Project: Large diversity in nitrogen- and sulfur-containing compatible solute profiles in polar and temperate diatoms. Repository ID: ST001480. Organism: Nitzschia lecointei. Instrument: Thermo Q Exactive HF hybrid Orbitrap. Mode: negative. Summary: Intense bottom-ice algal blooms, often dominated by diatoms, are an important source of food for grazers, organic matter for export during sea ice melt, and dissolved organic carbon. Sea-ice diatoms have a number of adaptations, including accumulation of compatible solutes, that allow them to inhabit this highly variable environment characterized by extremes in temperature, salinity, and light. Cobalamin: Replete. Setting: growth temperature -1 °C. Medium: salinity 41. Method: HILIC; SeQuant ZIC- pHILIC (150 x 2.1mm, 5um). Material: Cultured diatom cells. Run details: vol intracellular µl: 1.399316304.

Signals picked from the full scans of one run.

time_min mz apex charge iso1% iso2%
11.65 191.019 2.5e5 - - -
11.65 147.042 2.2e5 - - -
11.65 141.001 1.7e5 - - -
11.67 318.059 7.2e5 1 24 -
11.67 118.040 6.0e5 - - -
11.67 90.009 2.9e5 - - -
11.67 315.069 2.7e5 - - -
11.67 476.084 1.4e5 - - -
11.67 188.023 1.3e5 - - -
11.67 165.040 1.2e5 - - -
11.68 488.163 6.2e5 1 18 -
11.68 315.081 3.9e5 - - -
11.68 113.023 2.2e5 - - -
11.68 163.039 1.3e5 - - -
11.70 164.011 7.5e5 - - -
11.70 313.053 4.3e5 - - -
11.71 60.957 2.6e5 - - -
11.73 61.002 5.2e5 - - -
11.73 61.027 3.2e5 - - -
11.73 87.044 1.8e5 - - -
11.73 343.995 9.5e4 - - -
11.74 207.051 1.2e5 - - -
11.76 60.967 7.3e5 - - -
11.76 164.035 9.3e4 - - -
11.77 61.017 5.9e5 - - -
11.77 114.935 2.1e5 - - -
11.77 662.103 2.0e5 - - -
11.77 191.056 1.1e5 - - -
11.79 301.066 1.7e5 - - -
11.80 84.008 1.2e5 - - -
11.80 146.072 1.1e5 - - -
11.80 194.905 1.0e5 - - -
11.82 474.147 4.0e5 - - -
11.82 337.906 3.6e5 - - -
11.83 133.026 9.7e4 - - -
11.85 172.010 4.2e5 - - -
11.85 115.003 3.6e5 - - -
11.85 205.072 3.2e5 - - -
11.85 61.005 2.9e5 - - -
11.85 301.053 1.7e5 - - -
11.85 352.997 9.2e4 - - -
11.87 287.037 1.9e5 - - -
11.90 154.011 3.2e5 - - -
11.90 114.019 2.4e5 - - -
11.90 60.958 2.3e5 - - -
11.90 155.001 2.1e5 - - -
11.90 78.918 1.1e5 - - -
11.90 87.019 9.0e4 - - -
11.91 287.050 3.2e5 - - -
11.91 116.933 1.0e5 - - -
11.93 404.105 1.6e5 - - -
11.93 187.987 1.5e5 - - -
11.94 419.145 1.3e5 - - -
11.96 228.070 1.0e5 - - -
11.97 60.967 7.1e5 - - -
11.97 173.011 1.4e5 - - -
11.99 77.053 5.6e5 - - -
11.99 107.024 2.6e5 - - -
11.99 110.035 2.3e5 - - -
11.99 339.904 1.7e5 - - -
11.99 88.003 1.4e5 - - -
12.00 73.028 3.6e5 - - -
12.00 120.037 1.6e5 - - -
12.00 99.008 1.4e5 - - -
12.02 195.029 1.9e5 - - -
12.02 138.066 1.7e5 - - -
12.02 101.060 1.1e5 - - -
12.04 131.035 2.7e5 - - -
12.04 60.974 1.5e5 - - -
12.04 61.009 1.5e5 - - -
12.04 172.062 1.2e5 - - -
12.04 206.163 1.1e5 - - -
12.04 283.638 7.6e4 - - -
12.05 170.009 1.4e5 - - -
12.07 61.005 2.8e5 - - -
12.07 181.014 2.5e5 - - -
12.08 172.957 5.7e5 - - -
12.08 171.006 5.2e5 - - -
12.08 61.027 2.9e5 - - -
12.08 154.946 2.3e5 - - -
12.08 124.051 1.4e5 - - -
12.08 125.035 1.3e5 - - -
12.08 177.078 1.2e5 - - -
12.10 389.079 1.8e5 - - -
12.12 122.035 2.8e5 - - -
12.12 440.110 1.9e5 - - -
12.13 147.067 1.8e5 - - -
12.15 60.869 5.1e5 - - -
12.15 61.115 4.8e5 - - -
12.16 229.048 5.7e5 - - -
12.16 231.045 2.1e5 - - -
12.16 227.425 2.0e5 - - -
12.20 116.927 5.6e5 - - -
12.20 233.052 4.2e5 - - -
12.20 84.008 1.5e5 - - -
12.20 194.035 1.1e5 - - -
12.20 131.082 1.0e5 - - -
12.21 214.081 2.1e5 - - -
12.21 387.151 2.0e5 - - -
12.21 237.125 1.5e5 - - -
12.21 297.046 1.3e5 - - -
12.21 91.021 1.1e5 - - -
12.23 60.974 1.6e5 - - -
12.23 255.034 1.5e5 - - -
12.23 283.637 8.4e4 - - -
12.24 256.068 3.1e5 - - -
12.24 228.070 9.8e4 - - -
12.26 171.011 1.7e5 - - -
12.26 139.039 1.5e5 - - -
12.28 324.032 1.0e5 - - -
12.29 148.051 4.5e5 - - -
12.29 68.013 3.9e5 - - -
12.29 105.045 3.7e5 - - -
12.29 114.935 1.8e5 - - -
12.29 115.075 1.3e5 - - -
12.29 215.053 1.1e5 - - -
12.31 122.035 2.7e5 - - -
12.31 138.066 2.3e5 - - -
12.31 121.040 1.8e5 - - -
12.31 193.035 1.6e5 - - -
12.31 144.056 1.2e5 - - -
12.31 115.039 1.1e5 - - -
12.32 60.967 7.4e5 - - -
12.32 61.017 2.4e5 - - -
12.34 121.028 6.3e5 - - -
12.34 61.115 5.1e5 - - -
12.34 116.024 1.2e5 - - -
12.34 198.078 1.2e5 - - -
12.36 120.056 4.1e5 - - -
12.36 131.035 3.6e5 - - -
12.36 162.066 1.8e5 - - -
12.36 129.018 1.5e5 - - -
12.37 130.040 3.7e5 - - -
12.37 115.003 2.2e5 - - -
12.39 206.163 1.2e5 - - -
12.39 134.981 9.0e4 - - -
12.40 168.042 4.1e5 - - -
12.40 399.047 2.2e5 - - -
12.42 61.027 2.9e5 - - -
12.42 215.074 2.7e5 - - -
12.42 213.074 2.4e5 - - -
12.44 156.942 1.7e5 - - -
12.44 121.040 1.5e5 - - -
12.44 146.024 9.4e4 - - -
12.45 61.004 4.3e5 - - -
12.45 61.010 1.6e5 - - -
12.45 80.916 1.2e5 - - -
12.45 112.998 1.0e5 - - -
12.45 133.040 9.3e4 - - -
12.47 214.080 2.2e5 - - -
12.47 78.958 1.3e5 - - -
12.47 91.021 1.3e5 - - -
12.48 65.013 5.1e5 - - -
12.48 163.062 4.6e5 - - -
12.48 159.067 2.6e5 - - -
12.48 162.066 2.2e5 - - -
12.48 111.019 1.8e5 - - -
12.48 146.072 1.6e5 - - -
12.48 134.071 1.6e5 - - -
12.48 202.073 1.5e5 - - -
12.48 187.062 1.5e5 - - -
12.48 198.078 1.4e5 - - -
12.50 136.051 5.5e5 - - -
12.50 68.013 5.1e5 - - -
12.50 148.051 4.9e5 - - -
12.50 82.040 4.6e5 - - -
12.50 122.035 4.1e5 - - -
12.50 134.035 3.8e5 - - -
12.50 65.997 2.9e5 - - -
12.50 111.055 2.7e5 - - -
12.50 124.051 2.6e5 - - -
12.50 320.140 2.5e5 - - -
12.50 97.040 2.1e5 - - -
12.50 125.035 2.0e5 - - -
12.50 108.019 1.8e5 - - -
12.50 173.082 1.5e5 - - -
12.50 166.061 1.4e5 - - -
12.50 143.107 1.4e5 - - -
12.50 161.046 9.9e4 - - -
12.50 100.039 9.8e4 - - -
12.52 96.959 6.5e5 - - -
12.52 503.162 4.7e5 1 24 -
12.52 103.003 2.8e5 - - -
12.52 148.961 2.0e5 - - -
12.53 100.984 2.5e5 - - -
12.53 75.993 2.2e5 - - -
12.53 115.003 2.2e5 - - -
12.56 156.942 1.4e5 - - -
12.56 134.960 9.6e4 - - -
12.58 238.948 1.3e5 - - -
12.59 61.115 4.6e5 - - -
12.59 76.990 2.5e5 - - -
12.59 180.957 2.1e5 - - -
12.59 172.976 1.8e5 - - -
12.59 244.142 1.7e5 - - -
12.59 283.042 1.6e5 - - -
12.59 146.024 1.2e5 - - -
12.59 113.023 9.3e4 - - -
12.59 133.984 9.0e4 - - -
12.61 140.965 2.7e5 - - -
12.61 261.073 2.5e5 - - -
12.61 115.075 1.7e5 - - -
12.61 339.904 1.4e5 - - -
12.61 190.974 1.2e5 - - -
12.62 61.017 4.6e5 - - -
12.62 214.080 2.1e5 - - -
12.66 132.983 3.4e5 - - -
12.66 227.424 1.8e5 - - -
12.67 64.000 1.4e5 - - -
12.67 89.023 1.3e5 - - -
12.69 61.017 5.4e5 - - -
12.69 61.027 3.0e5 - - -
12.70 60.947 3.4e5 - - -
12.70 88.003 1.2e5 - - -
12.70 143.107 1.2e5 - - -
12.72 227.428 2.2e5 - - -
12.74 134.046 2.9e5 - - -
12.75 101.060 1.0e5 - - -
12.77 61.027 3.5e5 - - -
12.77 206.952 1.0e5 - - -
12.78 114.935 2.2e5 - - -
12.80 157.051 7.5e5 - - -
12.80 123.055 7.1e5 - - -
12.80 82.029 6.8e5 - - -
12.80 150.066 6.6e5 - - -
12.80 159.067 6.5e5 - - -
12.80 186.078 6.2e5 - - -
12.80 81.045 6.2e5 - - -
12.80 175.062 5.8e5 - - -
12.80 108.019 5.7e5 - - -
12.80 110.035 5.6e5 - - -
12.80 107.024 5.5e5 - - -
12.80 162.066 5.4e5 - - -
12.80 124.051 5.3e5 - - -
12.80 65.997 5.2e5 - - -
12.80 111.055 4.9e5 - - -
12.80 76.969 4.7e5 - - -
12.80 86.024 4.6e5 - - -
12.80 95.024 4.5e5 - - -
12.80 147.067 4.5e5 - - -
12.80 187.062 4.2e5 - - -
12.80 121.040 4.1e5 - - -
12.80 138.066 3.8e5 - - -
12.80 116.024 3.6e5 - - -
12.80 198.078 3.5e5 - - -
12.80 137.035 3.4e5 - - -
12.80 97.040 3.4e5 - - -
12.80 189.078 3.3e5 - - -
12.80 99.019 3.3e5 - - -
12.80 144.056 3.2e5 - - -
12.80 119.024 3.1e5 - - -
12.80 160.051 3.0e5 - - -
12.80 177.077 3.0e5 - - -
12.80 172.062 2.9e5 - - -
12.80 125.035 2.9e5 - - -
12.80 149.046 2.9e5 - - -
12.80 190.073 2.7e5 - - -
12.80 210.078 2.6e5 - - -
12.80 184.062 2.5e5 - - -
12.80 161.046 2.5e5 - - -
12.80 113.035 2.1e5 - - -
12.80 96.008 2.0e5 - - -
12.80 173.046 2.0e5 - - -
12.80 164.046 1.8e5 - - -
12.80 134.981 1.4e5 - - -
12.80 73.028 1.4e5 - - -
12.80 84.008 1.4e5 - - -
12.81 80.964 6.2e5 - - -
12.81 116.927 5.9e5 - - -
12.81 146.071 2.6e5 - - -
12.81 173.083 1.6e5 - - -
12.83 194.905 2.4e5 - - -
12.83 112.998 1.3e5 - - -
12.83 117.928 9.5e4 - - -
12.84 243.049 4.1e5 - - -
12.86 261.060 5.6e5 - - -
12.86 200.986 4.0e5 - - -
12.86 260.063 3.1e5 - - -
12.86 242.053 3.0e5 - - -
12.86 135.944 2.4e5 - - -
12.86 60.957 2.1e5 - - -
12.87 60.869 4.4e5 - - -
12.87 93.033 2.4e5 - - -
12.89 665.216 3.0e5 1 36 -
12.89 85.028 1.1e5 - - -
12.90 259.023 5.3e5 - - -
12.90 141.001 1.6e5 - - -
12.92 65.013 7.1e5 - - -
12.92 111.055 3.4e5 - - -
12.92 66.009 3.2e5 - - -
12.92 831.300 2.2e5 - - -
12.92 96.056 2.0e5 - - -
12.92 190.073 1.2e5 - - -
12.93 437.114 3.8e5 - - -
12.95 437.129 3.7e5 - - -
12.95 227.425 2.2e5 - - -
12.95 61.009 1.5e5 - - -
12.96 451.123 3.7e5 - - -
12.96 459.098 1.6e5 - - -
12.96 533.083 1.6e5 - - -
12.96 453.120 1.4e5 - - -
12.98 108.019 2.9e5 - - -
12.98 114.019 2.4e5 - - -
12.98 111.019 1.6e5 - - -
12.98 103.998 1.2e5 - - -
12.98 119.024 1.1e5 - - -
12.98 87.044 1.1e5 - - -
12.99 60.974 2.1e5 - - -
12.99 61.010 1.8e5 - - -
13.01 68.013 6.9e5 - - -
13.01 84.008 1.7e5 - - -
13.01 149.046 1.6e5 - - -
13.01 339.904 1.3e5 - - -
13.01 152.046 1.3e5 - - -
13.01 72.992 1.2e5 - - -
13.01 140.046 1.1e5 - - -
13.02 214.081 2.5e5 - - -
13.02 513.113 1.0e5 - - -
13.04 172.062 2.7e5 - - -
13.04 565.049 1.7e5 - - -
13.04 173.046 1.3e5 - - -
13.05 148.961 1.3e5 - - -
13.07 171.012 1.9e5 - - -
13.07 184.062 9.9e4 - - -
13.08 179.056 5.0e5 - - -
13.08 241.012 4.7e5 - - -
13.08 210.059 2.3e5 - - -
13.08 172.957 1.9e5 - - -
13.10 274.153 2.7e5 - - -
13.10 61.027 2.6e5 - - -
13.10 91.021 1.3e5 - - -
13.11 76.969 4.9e5 - - -
13.11 60.947 3.2e5 - - -
13.14 88.039 1.2e5 - - -
13.16 115.075 1.2e5 - - -
13.17 61.115 4.7e5 - - -
13.20 323.133 6.5e5 1 19 22
13.22 117.018 1.6e5 - - -
13.22 206.163 1.4e5 - - -
13.23 323.145 4.7e5 1 19 -
13.23 146.045 1.8e5 - - -
13.27 303.169 5.8e5 - - -
13.27 259.044 2.0e5 - - -
13.27 283.153 1.4e5 - - -
13.27 426.022 9.6e4 - - -
13.28 701.302 3.6e5 - - -
13.29 149.008 5.0e5 - - -
13.29 61.004 3.7e5 - - -
13.29 125.035 1.6e5 - - -
13.29 121.040 1.3e5 - - -
13.29 146.035 9.7e4 - - -
13.31 148.051 3.9e5 - - -
13.32 65.997 2.3e5 - - -
13.32 61.010 1.8e5 - - -
13.32 93.008 1.2e5 - - -
13.32 173.082 1.2e5 - - -
13.34 149.008 4.5e5 - - -
13.34 421.100 1.5e5 - - -
13.36 60.957 2.8e5 - - -
13.36 223.025 1.1e5 - - -
13.37 107.024 2.2e5 - - -
13.37 191.019 1.4e5 - - -
13.39 97.040 1.4e5 - - -
13.40 362.051 1.5e5 - - -
13.42 61.005 2.7e5 - - -
13.42 142.981 1.8e5 - - -
13.42 137.035 1.2e5 - - -
13.43 97.958 5.4e5 - - -
13.43 142.972 5.0e5 - - -
13.43 138.970 2.6e5 - - -
13.43 139.973 2.0e5 - - -
13.43 367.036 1.7e5 - - -
13.43 91.021 9.8e4 - - -
13.45 238.945 4.4e5 - - -
13.45 97.979 3.9e5 - - -
13.45 82.040 3.7e5 - - -
13.45 429.222 3.0e5 - - -
13.45 177.078 2.3e5 - - -
13.45 115.075 1.1e5 - - -
13.45 119.060 1.0e5 - - -
13.46 145.051 7.3e5 - - -
13.46 259.023 4.6e5 - - -
13.48 74.024 2.7e5 - - -
13.51 595.066 5.4e5 - - -
13.51 138.937 1.9e5 - - -
13.54 60.947 4.5e5 - - -
13.55 81.952 6.5e5 - - -
13.55 97.047 6.1e5 - - -
13.55 95.951 5.4e5 - - -
13.55 236.884 4.2e5 - - -
13.55 178.912 3.0e5 - - -
13.57 96.888 6.8e5 - - -
13.58 100.959 6.9e5 - - -
13.58 60.957 3.8e5 - - -
13.58 137.940 3.4e5 - - -
13.60 198.927 5.6e5 - - -
13.60 60.869 4.9e5 - - -
13.62 227.426 5.3e5 - - -
13.62 218.905 4.6e5 - - -
13.62 213.073 4.0e5 - - -
